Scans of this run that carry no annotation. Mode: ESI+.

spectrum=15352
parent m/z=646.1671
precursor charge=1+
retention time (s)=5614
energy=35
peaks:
[223.131, 64]
[283.061, 36]
[341.045, 35]
[355.214, 47]
[357.042, 122]
[370.834, 213]
[415.065, 104]
[431.009, 64]
[448.780, 31]
[488.958, 27]
[505.059, 23]
[562.950, 120]
[578.924, 1000]
[596.563, 187]
[597.919, 27]
[604.896, 31]
[610.321, 36]
[627.382, 36]
[628.425, 44]

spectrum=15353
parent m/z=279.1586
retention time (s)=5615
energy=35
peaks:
[149.130, 85]
[151.012, 22]
[154.934, 38]
[167.012, 21]
[203.138, 64]
[204.945, 1000]
[207.132, 23]
[243.138, 32]
[261.233, 220]

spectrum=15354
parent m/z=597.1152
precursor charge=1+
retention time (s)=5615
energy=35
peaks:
[227.063, 41]
[260.999, 196]
[299.260, 42]
[367.204, 132]
[389.080, 221]
[399.129, 192]
[436.141, 122]
[451.107, 64]
[464.723, 97]
[484.269, 146]
[493.595, 104]
[502.516, 72]
[507.490, 86]
[511.329, 49]
[513.235, 267]
[514.154, 144]
[517.069, 39]
[550.540, 177]
[561.581, 213]
[565.468, 97]
[578.577, 1000]
[579.323, 558]
[579.929, 27]
[593.505, 106]

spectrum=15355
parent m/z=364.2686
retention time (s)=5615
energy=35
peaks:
[138.945, 111]
[141.067, 502]
[160.898, 272]
[168.979, 165]
[183.219, 66]
[201.127, 118]
[210.967, 83]
[217.040, 128]
[221.236, 271]
[229.278, 153]
[237.066, 92]
[261.913, 179]
[277.072, 271]
[296.809, 226]
[299.045, 155]
[301.109, 72]
[315.119, 360]
[319.290, 87]
[328.280, 274]
[329.296, 445]
[332.796, 194]
[333.653, 166]
[336.250, 1000]
[345.682, 339]
[346.330, 673]
[347.170, 935]
[355.201, 528]
[355.842, 231]

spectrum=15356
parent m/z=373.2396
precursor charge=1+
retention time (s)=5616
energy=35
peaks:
[137.103, 22]
[141.009, 43]
[168.931, 23]
[171.028, 30]
[172.955, 55]
[196.902, 54]
[213.231, 37]
[225.185, 45]
[229.038, 33]
[231.184, 66]
[238.854, 29]
[251.077, 59]
[255.163, 75]
[279.280, 258]
[281.286, 136]
[311.245, 63]
[313.338, 39]
[324.382, 149]
[334.838, 25]
[337.266, 79]
[338.046, 63]
[342.276, 59]
[345.255, 22]
[354.388, 290]
[355.318, 1000]
[357.142, 58]

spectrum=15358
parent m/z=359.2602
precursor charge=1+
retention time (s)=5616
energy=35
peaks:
[233.155, 30]
[247.289, 40]
[251.279, 232]
[265.253, 90]
[313.039, 29]
[315.184, 53]
[323.286, 22]
[341.244, 1000]

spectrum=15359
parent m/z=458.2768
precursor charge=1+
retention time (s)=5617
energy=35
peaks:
[133.042, 59]
[154.909, 33]
[174.099, 41]
[186.952, 42]
[195.023, 29]
[205.111, 109]
[225.049, 68]
[238.139, 37]
[251.304, 59]
[254.949, 58]
[260.288, 31]
[287.273, 73]
[341.015, 100]
[344.185, 62]
[366.391, 31]
[371.001, 121]
[393.475, 67]
[408.210, 66]
[409.261, 232]
[415.062, 43]
[422.446, 179]
[423.387, 35]
[426.246, 57]
[427.331, 336]
[429.238, 62]
[440.041, 1000]
[441.311, 72]
[449.426, 159]

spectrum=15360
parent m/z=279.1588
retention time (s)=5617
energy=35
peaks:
[94.942, 34]
[149.035, 98]
[154.958, 23]
[204.810, 1000]
[221.210, 135]
[237.197, 42]
[243.146, 48]
[261.257, 177]

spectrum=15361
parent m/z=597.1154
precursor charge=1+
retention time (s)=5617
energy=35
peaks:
[220.032, 224]
[266.941, 128]
[283.242, 462]
[324.142, 379]
[357.152, 262]
[362.180, 242]
[464.444, 308]
[485.234, 160]
[529.083, 195]
[551.573, 510]
[578.350, 492]
[579.336, 1000]

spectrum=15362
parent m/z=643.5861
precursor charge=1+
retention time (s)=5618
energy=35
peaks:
[210.252, 21]
[241.184, 77]
[247.204, 179]
[323.078, 146]
[382.308, 108]
[389.054, 96]
[450.151, 127]
[467.419, 62]
[540.805, 32]
[569.610, 142]
[583.652, 148]
[585.237, 26]
[586.621, 96]
[589.204, 55]
[599.425, 206]
[602.246, 117]
[607.346, 40]
[614.716, 112]
[615.369, 78]
[625.441, 1000]
[626.630, 195]

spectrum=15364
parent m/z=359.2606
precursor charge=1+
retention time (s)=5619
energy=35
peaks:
[233.194, 22]
[247.152, 48]
[251.196, 240]
[265.239, 130]
[315.372, 53]
[341.327, 1000]

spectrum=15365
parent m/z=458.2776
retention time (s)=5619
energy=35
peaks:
[135.119, 99]
[184.955, 38]
[191.138, 34]
[204.096, 106]
[205.925, 69]
[206.819, 36]
[211.036, 47]
[242.300, 49]
[243.143, 121]
[275.055, 54]
[330.293, 36]
[345.930, 46]
[391.206, 88]
[395.479, 46]
[398.129, 36]
[400.310, 38]
[404.922, 106]
[407.202, 78]
[408.104, 40]
[409.270, 223]
[411.167, 120]
[411.912, 82]
[425.972, 115]
[427.277, 47]
[430.655, 41]
[440.001, 1000]
[440.989, 172]
[442.985, 43]

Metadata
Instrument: LTQ-FT (Thermo Fisher Scientific)
This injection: a blank or control run
Project: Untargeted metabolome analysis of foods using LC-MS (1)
